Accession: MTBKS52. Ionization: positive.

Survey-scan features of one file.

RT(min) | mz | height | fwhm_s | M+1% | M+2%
10.27 | 129.032 | 1.1e1 | 3 | - | -
10.28 | 154.991 | 2.6e1 | 5 | - | -
10.29 | 109.027 | 6.1e0 | 4 | - | -
10.31 | 100.511 | 2.9e1 | 4 | - | -
10.31 | 145.964 | 1.1e1 | 5 | - | -
10.32 | 143.961 | 2.9e1 | 4 | - | -
10.32 | 113.017 | 1.9e1 | 7 | - | -
10.32 | 130.013 | 1.4e1 | 5 | - | -
10.32 | 1034.529 | 5.5e0 | 4 | - | -
10.34 | 182.984 | 4.3e1 | 6 | - | -
10.36 | 149.952 | 1.4e1 | 8 | - | -
10.38 | 100.513 | 3.0e1 | 4 | - | -
10.38 | 140.989 | 2.1e1 | 3 | - | -
10.38 | 1033.507 | 1.3e1 | 8 | - | -
10.38 | 142.976 | 1.2e1 | 4 | - | -
10.38 | 112.953 | 9.1e0 | 3 | - | -
10.38 | 185.983 | 8.1e0 | 4 | - | -
10.40 | 143.959 | 3.3e1 | 10 | - | -
10.40 | 172.982 | 2.1e1 | 6 | - | -
10.40 | 101.503 | 5.9e0 | 3 | - | -
10.41 | 186.966 | 9.8e1 | 6 | - | -
10.41 | 258.890 | 2.1e1 | 4 | - | -
10.41 | 346.303 | 1.3e1 | 4 | - | -
10.42 | 130.001 | 8.1e0 | 5 | - | -
10.42 | 953.427 | 6.1e0 | 5 | - | -
10.43 | 313.894 | 1.1e1 | 5 | - | -
10.43 | 301.894 | 5.1e0 | 3 | - | -
10.44 | 188.971 | 1.0e1 | 5 | - | -
10.45 | 115.962 | 1.5e1 | 4 | - | -
10.45 | 147.985 | 6.1e0 | 4 | - | -
10.46 | 367.149 | 1.7e1 | 4 | - | -
10.47 | 699.343 | 3.8e1 | 3 | - | -
10.47 | 100.509 | 2.7e1 | 7 | - | -
10.47 | 119.055 | 6.1e0 | 5 | - | -
10.48 | 141.964 | 7.3e1 | 11 | - | -
10.49 | 213.882 | 4.9e0 | 4 | - | -
10.49 | 149.943 | 1.0e1 | 4 | - | -
10.50 | 112.520 | 2.2e1 | 8 | - | -
10.50 | 112.964 | 1.2e1 | 4 | - | -
10.52 | 130.011 | 1.3e1 | 4 | - | -
10.53 | 165.982 | 1.1e1 | 7 | - | -
10.54 | 184.985 | 6.0e1 | 8 | - | -
10.54 | 159.974 | 1.4e1 | 5 | - | -
10.54 | 142.984 | 1.3e1 | 4 | - | -
10.55 | 130.968 | 6.0e1 | 5 | - | -
10.55 | 139.956 | 9.6e0 | 4 | - | -
10.56 | 113.518 | 4.1e0 | 6 | - | -
10.57 | 275.891 | 6.1e0 | 5 | - | -
10.58 | 101.069 | 2.5e1 | 5 | - | -
10.58 | 115.968 | 1.3e1 | 10 | - | -
10.58 | 140.954 | 9.1e0 | 3 | - | -
10.59 | 172.984 | 2.4e1 | 3 | - | -
10.59 | 125.963 | 6.1e0 | 4 | - | -
10.60 | 186.965 | 1.0e2 | 10 | - | -
10.60 | 241.875 | 2.8e1 | 3 | - | -
10.62 | 213.154 | 1.6e1 | 2 | - | -
10.64 | 114.019 | 8.1e0 | 4 | - | -
10.65 | 518.330 | 6.2e1 | 9 | - | -
10.65 | 100.512 | 3.8e1 | 9 | - | -
10.65 | 171.992 | 1.8e1 | 9 | - | -
10.66 | 130.972 | 5.7e1 | 3 | - | -
10.66 | 128.959 | 3.1e1 | 5 | - | -
10.66 | 112.948 | 7.1e0 | 5 | - | -
10.67 | 184.988 | 7.4e1 | 6 | - | -
10.67 | 113.018 | 2.2e1 | 6 | - | -
10.67 | 111.976 | 1.4e1 | 4 | - | -
10.68 | 140.957 | 1.5e1 | 8 | - | -
10.70 | 165.987 | 1.3e1 | 6 | - | -
10.72 | 126.972 | 1.1e1 | 4 | - | -
10.73 | 699.384 | 1.9e1 | 5 | - | -
10.73 | 199.985 | 1.2e1 | 5 | - | -
10.73 | 112.590 | 3.0e0 | 3 | - | -
10.75 | 111.861 | 3.0e0 | 4 | - | -
10.76 | 141.966 | 7.6e1 | 6 | - | -
10.76 | 187.973 | 1.1e1 | 3 | - | -
10.77 | 130.968 | 6.7e1 | 7 | - | -
10.77 | 112.511 | 1.6e1 | 5 | - | -
10.77 | 195.996 | 1.2e1 | 6 | - | -
10.78 | 184.989 | 6.5e1 | 4 | - | -
10.78 | 142.992 | 6.2e0 | 5 | - | -
10.80 | 110.021 | 7.6e1 | 51 | - | -
10.80 | 143.963 | 3.0e1 | 9 | - | -
10.80 | 113.020 | 2.5e1 | 3 | - | -
10.82 | 100.023 | 7.6e0 | 6 | - | -
10.82 | 148.964 | 4.1e0 | 6 | - | -
10.82 | 111.940 | 4.1e0 | 4 | - | -
10.82 | 110.521 | 1.1e1 | 7 | - | -
10.85 | 100.509 | 3.6e1 | 20 | - | -
10.85 | 156.964 | 1.9e1 | 5 | - | -
10.85 | 139.033 | 1.5e1 | 3 | - | -
10.86 | 186.963 | 9.2e1 | 13 | - | -
10.86 | 159.972 | 2.5e1 | 3 | - | -
10.86 | 100.010 | 9.1e0 | 3 | - | -
10.86 | 102.099 | 5.1e0 | 5 | - | -
10.87 | 141.963 | 6.9e1 | 5 | - | -
10.87 | 111.519 | 3.6e1 | 5 | - | -
10.87 | 144.984 | 1.1e1 | 6 | - | -
10.88 | 112.122 | 6.1e0 | 3 | - | -
10.89 | 184.989 | 6.7e1 | 4 | - | -
10.89 | 158.016 | 2.0e1 | 7 | - | -
10.90 | 141.958 | 6.4e1 | 7 | - | -
10.90 | 176.976 | 8.1e0 | 5 | - | -
10.92 | 201.008 | 9.8e0 | 5 | - | -
10.93 | 130.968 | 5.5e1 | 6 | - | -
10.93 | 139.995 | 2.1e1 | 7 | - | -
10.93 | 129.053 | 5.1e0 | 7 | - | -
10.94 | 147.970 | 9.1e0 | 6 | - | -
10.95 | 101.072 | 2.3e1 | 10 | - | -
10.96 | 125.989 | 8.3e0 | 4 | - | -
10.96 | 156.955 | 7.7e0 | 4 | - | -
10.97 | 140.996 | 2.1e1 | 4 | - | -
10.98 | 142.972 | 1.3e1 | 3 | - | -
11.00 | 139.023 | 1.4e1 | 6 | - | -
11.00 | 172.964 | 1.1e1 | 3 | - | -
11.00 | 112.120 | 5.1e0 | 5 | - | -
11.01 | 110.023 | 6.6e1 | 5 | - | -
11.01 | 112.510 | 1.8e1 | 4 | - | -
11.01 | 110.520 | 1.3e1 | 4 | - | -
11.01 | 101.503 | 5.1e0 | 2 | - | -
11.02 | 141.962 | 6.2e1 | 6 | - | -
11.02 | 141.005 | 1.8e1 | 4 | - | -
11.02 | 101.009 | 8.1e0 | 7 | - | -
11.04 | 113.968 | 3.7e1 | 8 | - | -
11.05 | 128.967 | 1.8e1 | 4 | - | -
11.05 | 139.018 | 1.2e1 | 4 | - | -
11.05 | 165.975 | 1.0e1 | 5 | - | -
11.05 | 109.025 | 7.1e0 | 8 | - | -
11.05 | 1033.210 | 6.1e0 | 3 | - | -
11.05 | 102.104 | 4.1e0 | 3 | - | -
11.07 | 112.959 | 1.2e1 | 3 | - | -
11.08 | 154.994 | 2.2e1 | 4 | - | -
11.08 | 142.989 | 1.1e1 | 4 | - | -
11.08 | 284.908 | 9.3e0 | 3 | - | -
11.08 | 195.975 | 4.1e0 | 6 | - | -
11.10 | 130.968 | 4.1e1 | 3 | - | -
11.10 | 100.512 | 3.9e1 | 5 | 10 | -
11.10 | 153.961 | 1.0e1 | 6 | - | -
11.10 | 114.015 | 7.6e0 | 4 | - | -
11.11 | 156.970 | 1.8e1 | 5 | - | -
11.11 | 109.528 | 6.9e0 | 3 | - | -
11.13 | 184.991 | 7.8e1 | 8 | - | -
11.13 | 140.992 | 2.0e1 | 3 | - | -
11.13 | 142.962 | 1.0e1 | 8 | - | -
11.13 | 146.979 | 7.1e0 | 5 | - | -
11.15 | 130.007 | 1.5e1 | 7 | - | -
11.15 | 109.030 | 6.1e0 | 5 | - | -
11.15 | 130.966 | 6.0e1 | 10 | - | -
11.15 | 101.013 | 7.1e0 | 5 | - | -
11.16 | 110.019 | 6.4e1 | 19 | - | -
11.16 | 110.517 | 1.0e1 | 4 | - | -
11.17 | 182.974 | 3.8e1 | 3 | - | -
11.17 | 129.043 | 8.0e0 | 7 | - | -
11.18 | 1357.548 | 6.1e0 | 4 | - | -
11.19 | 537.296 | 1.6e1 | 7 | - | -
11.20 | 186.966 | 9.2e1 | 6 | - | -
11.20 | 139.995 | 3.0e1 | 5 | - | -
11.22 | 130.970 | 4.7e1 | 16 | - | -
11.24 | 101.067 | 1.7e1 | 4 | - | -
11.24 | 1352.297 | 6.1e0 | 5 | - | -
11.26 | 100.508 | 4.8e1 | 8 | - | -
11.26 | 102.092 | 1.1e1 | 4 | - | -
11.26 | 145.981 | 8.3e0 | 5 | - | -
11.26 | 102.012 | 7.7e0 | 5 | - | -
11.27 | 184.988 | 7.9e1 | 5 | - | -
11.27 | 100.014 | 9.9e0 | 4 | - | -
11.28 | 101.004 | 6.1e0 | 4 | - | -
11.29 | 1358.484 | 7.2e0 | 4 | - | -
11.29 | 171.148 | 5.1e0 | 4 | - | -
11.30 | 140.955 | 1.4e1 | 8 | - | -
11.30 | 147.967 | 9.1e0 | 4 | - | -
11.31 | 143.965 | 4.1e1 | 4 | - | -
11.31 | 161.973 | 5.1e0 | 4 | - | -
11.32 | 1029.511 | 4.1e0 | 4 | - | -
11.33 | 254.896 | 5.1e0 | 5 | - | -
11.34 | 110.019 | 7.1e1 | 20 | - | -
11.34 | 478.293 | 5.3e1 | 3 | - | -
11.36 | 275.882 | 6.1e0 | 6 | - | -
11.37 | 243.892 | 1.5e1 | 4 | - | -
11.37 | 303.896 | 1.1e1 | 6 | - | -
11.37 | 166.979 | 4.1e0 | 6 | - | -
11.39 | 113.021 | 2.6e1 | 6 | - | -
11.39 | 169.968 | 9.1e0 | 4 | - | -
11.39 | 102.509 | 5.8e0 | 6 | - | -
11.40 | 521.340 | 3.1e1 | 4 | - | -
11.40 | 142.988 | 1.5e1 | 8 | - | -
11.40 | 138.967 | 5.1e0 | 6 | - | -
11.41 | 184.988 | 8.2e1 | 6 | - | -
11.41 | 100.014 | 1.1e1 | 4 | - | -
11.42 | 124.959 | 7.1e0 | 7 | - | -
11.42 | 100.005 | 7.1e0 | 5 | - | -
11.42 | 115.965 | 1.0e1 | 4 | - | -
11.44 | 128.944 | 1.8e1 | 4 | - | -
11.44 | 117.960 | 7.1e0 | 5 | - | -
11.44 | 139.037 | 7.1e0 | 4 | - | -
11.45 | 102.036 | 1.0e1 | 6 | - | -
11.45 | 126.992 | 3.0e0 | 4 | - | -
11.46 | 102.089 | 4.1e0 | 4 | - | -
11.47 | 145.948 | 1.3e1 | 5 | - | -
11.47 | 284.936 | 1.0e1 | 7 | - | -
11.47 | 521.322 | 3.8e1 | 3 | - | -
